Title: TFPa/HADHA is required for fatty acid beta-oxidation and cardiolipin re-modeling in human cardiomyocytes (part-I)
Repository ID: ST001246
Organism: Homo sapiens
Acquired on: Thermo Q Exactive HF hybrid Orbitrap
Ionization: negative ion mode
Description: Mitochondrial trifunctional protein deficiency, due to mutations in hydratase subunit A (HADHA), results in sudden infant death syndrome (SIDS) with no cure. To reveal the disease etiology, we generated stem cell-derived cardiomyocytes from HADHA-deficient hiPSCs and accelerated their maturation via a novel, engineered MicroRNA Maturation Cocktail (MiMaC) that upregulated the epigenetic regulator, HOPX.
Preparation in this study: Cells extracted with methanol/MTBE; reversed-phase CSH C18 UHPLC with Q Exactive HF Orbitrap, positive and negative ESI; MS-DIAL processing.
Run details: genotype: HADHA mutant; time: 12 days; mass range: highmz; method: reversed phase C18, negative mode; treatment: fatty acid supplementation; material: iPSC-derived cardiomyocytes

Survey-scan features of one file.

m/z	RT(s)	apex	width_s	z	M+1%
1517.9435	495	2.0e5	5	1	100
1435.9655	497	1.0e6	4	1	88
1371.9330	497	5.4e5	7	1	85
1581.9453	497	3.1e5	5	-	-
1444.9361	497	2.7e5	7	-	-
1457.9472	497	2.2e5	5	1	106
1556.9223	497	2.1e5	7	-	-
1521.9784	502	1.4e6	5	1	97
1397.9489	502	4.2e6	5	1	88
1419.9316	502	1.1e6	5	1	86
1499.9952	502	5.4e6	8	1	91
1577.9668	503	3.0e5	5	-	-
1473.9777	504	1.3e7	7	1	92
1445.9464	504	4.2e6	4	1	84
1495.9619	504	3.0e6	5	1	92
1527.9410	504	3.6e5	4	1	94
1503.9057	504	2.5e5	3	1	94
1423.9656	505	2.0e7	5	1	89
1427.9788	505	7.4e5	5	1	26
1529.9280	505	2.7e5	5	1	133
1426.9745	506	2.8e6	5	-	-
1526.0079	506	4.5e5	5	1	82
1539.9437	506	3.5e5	8	-	-
1534.9499	506	2.4e5	9	-	-
1493.9410	506	2.1e5	4	1	69
1471.9613	507	1.4e7	8	1	92
1553.9667	507	8.0e5	8	1	99
1549.9514	507	2.9e5	3	-	-
1535.9663	507	2.1e5	5	1	52
1551.9203	507	2.1e5	4	1	62
1449.9802	508	1.4e8	5	1	89
1449.7664	508	1.0e6	5	1	85
1451.1992	508	8.2e5	5	1	38
1547.9459	508	7.3e5	6	1	97
1469.4505	508	5.9e5	5	1	59
1550.8965	508	4.3e5	5	-	-
1540.9559	508	3.6e5	3	-	-
1451.1549	508	3.6e5	5	-	-
1449.7045	508	3.2e5	5	2	273
1450.2562	508	3.1e5	5	2	269
1487.9278	508	2.5e5	6	1	92
1528.0224	508	2.2e5	3	-	-
1550.9174	508	2.4e5	3	-	-
1549.9009	509	3.4e5	2	-	-
1468.9530	509	3.2e5	4	-	-
1450.1524	510	4.8e5	5	-	-
1549.9464	511	2.8e5	2	-	-
1494.9439	512	1.9e5	4	1	90
1529.9182	513	3.0e5	2	1	72
1475.9956	513	3.9e7	5	1	92
1497.9769	513	7.0e6	5	1	93
1555.9433	513	4.5e5	7	-	-
1574.9693	513	3.5e5	4	1	56
1475.7758	513	2.7e5	4	1	91
1476.2153	513	2.4e5	5	1	100
1579.9810	515	6.8e5	6	1	89
1556.9399	515	4.7e5	6	1	73
1582.9607	515	3.5e5	6	1	68
1573.9666	515	3.4e5	4	-	-
1431.9697	515	2.7e5	5	1	84
1565.9630	515	2.3e5	6	1	106
1560.9702	515	2.2e5	6	1	77
1519.9568	515	2.0e5	5	1	92
1437.9810	517	5.0e5	5	1	94
1457.9863	517	2.3e5	4	1	85
1373.9487	520	4.0e5	7	1	84
1463.9984	520	3.6e5	5	1	91
1523.9937	521	1.6e6	5	1	98
1502.0120	521	5.3e6	5	1	93
1421.9473	523	7.3e5	6	1	83
1399.9647	523	2.5e6	6	1	89
1447.9625	524	2.7e6	5	1	92
1533.9334	524	2.9e5	7	-	-
1528.0262	525	7.2e5	6	1	94
1532.9386	525	4.1e5	7	-	-
1425.9813	526	1.3e7	5	1	88
1531.9364	526	4.8e5	6	-	-
1537.9751	526	2.4e5	6	-	-
1541.9638	527	3.7e5	8	1	90
1473.9771	527	1.1e7	7	1	90
1456.0086	527	2.6e6	5	1	24
1555.9813	527	9.2e5	7	1	94
1495.9625	527	2.5e5	6	1	93
1551.9705	527	2.0e5	6	-	-
1471.4738	529	2.0e5	4	-	-
1451.9962	529	6.7e7	5	1	88
1549.9629	529	5.3e5	6	1	87
1452.2104	529	5.0e5	5	1	74
1557.9735	529	4.7e5	11	-	-
1451.7818	529	4.6e5	5	1	75
1453.1692	529	2.4e5	1	-	-
1536.9704	529	2.7e5	6	-	-
1483.0270	529	2.7e5	5	-	-
1478.0113	531	2.3e7	6	1	92
1558.9597	531	4.5e5	11	-	-
1575.9825	531	2.3e5	6	-	-
1499.9928	532	4.9e6	6	1	93
1583.9961	533	2.8e5	5	-	-
1504.0257	533	2.5e6	6	1	93
1581.9977	533	4.9e5	5	1	84
1559.9576	533	3.3e5	11	-	-
1584.9740	533	2.9e5	6	1	74
1433.9862	533	2.6e5	4	1	90
1576.9849	533	2.3e5	6	-	-
1526.0091	533	6.7e5	10	1	91
1461.0059	534	2.5e5	9	-	-
1439.9975	536	2.3e5	6	1	92
1460.0023	538	2.6e5	9	-	-
1466.0137	538	2.4e5	5	1	96
1530.0430	543	3.0e5	6	-	-
1375.9655	543	3.7e5	7	1	87
1427.9974	545	8.8e6	5	1	87
1449.9782	545	2.6e6	5	1	85
1401.9807	545	2.1e6	4	1	86
1423.9631	545	6.0e5	4	1	86
1534.9549	545	3.7e5	6	1	74
1531.0472	545	3.0e5	6	-	-
1531.9675	545	2.6e5	1	1	99
1507.9364	545	2.0e5	4	1	92
1454.0123	547	1.8e7	5	1	90
1475.9932	547	4.9e6	5	1	91
1557.9973	547	5.4e5	4	1	104
1533.9538	547	4.0e5	5	-	-
1497.9738	547	2.0e5	6	1	85
1551.9813	547	2.0e5	5	1	94
1543.9810	547	2.1e5	6	1	86
1561.9720	548	2.7e5	8	-	-
1480.0270	549	6.3e6	6	1	91
1504.0180	549	1.0e6	7	-	-
1484.0418	549	2.5e5	6	1	26
1585.0179	549	2.1e5	6	-	-
1502.0089	550	1.9e6	7	1	90
1483.0369	550	9.9e5	6	-	-
1584.0145	550	2.3e5	6	-	-
1506.0424	552	9.0e5	6	1	88
1528.0256	552	2.8e5	6	1	89
1403.9975	562	2.8e6	5	1	86
1425.9798	562	9.4e5	5	1	86
1377.9818	562	3.0e5	5	1	85
1430.0136	564	2.2e6	6	-	-
1432.0200	564	9.2e5	6	1	32
1451.9949	564	7.7e5	7	1	86
1431.0170	565	1.9e6	6	-	-
1456.0288	567	2.4e6	6	1	90
1482.0435	567	8.7e5	6	1	82
1478.0100	567	8.4e5	6	1	87
1504.0261	567	3.0e5	6	1	88
1432.0298	584	2.8e5	6	1	91
1458.0449	587	2.4e5	7	1	85
1264.0292	714	3.6e5	2	1	94
1470.1807	718	3.6e5	2	1	109
1496.1976	718	2.2e5	2	1	109
1222.9144	718	2.7e5	12	1	95
1444.1698	718	2.5e5	2	1	94
1262.0126	723	1.2e6	2	1	92
1304.1684	729	1.3e6	2	1	102
1290.1527	729	6.4e5	2	1	99
1280.1241	729	5.6e5	2	1	107
1205.8889	729	2.0e5	13	1	99
1326.1893	730	3.7e5	2	1	108
1372.2289	732	5.6e6	2	1	107
1358.2145	732	2.5e6	2	1	105
1348.1862	732	2.0e6	2	1	108
1330.0935	732	4.8e5	15	1	55
1247.9336	732	3.9e5	12	1	106
1376.2262	732	3.7e5	2	-	-
1256.0508	733	5.9e5	14	1	99
1442.1778	733	2.0e5	24	1	114
1416.2495	736	1.8e6	2	1	111
1440.2934	736	5.0e6	2	1	114
1426.2781	736	2.2e6	2	1	110
1370.1372	736	1.1e6	20	1	113
1484.2240	736	2.1e5	24	1	121
1406.1064	736	2.0e5	14	1	100
1328.0903	736	6.4e5	18	1	111
1508.3563	738	1.2e6	2	1	116
1494.3406	738	6.1e5	2	1	114
1484.3134	739	4.1e5	2	1	122
1576.4186	741	2.3e5	2	1	120
1553.3060	744	2.1e5	12	-	-
1208.3001	746	4.7e5	4	1	95
1222.3150	747	4.9e5	4	1	94
1264.3615	749	5.2e5	3	1	95
1250.3459	749	4.8e5	3	1	98
1236.3306	749	2.2e5	4	1	96
1292.3927	751	3.9e5	4	1	95
1306.4083	752	4.0e5	4	1	96
1348.4550	753	3.9e5	3	1	106
1334.4395	753	3.7e5	3	1	105
1376.4863	755	2.9e5	4	1	106
1390.5017	756	3.0e5	4	1	109
1418.5339	757	2.4e5	4	1	105
1432.5495	757	2.3e5	4	1	112
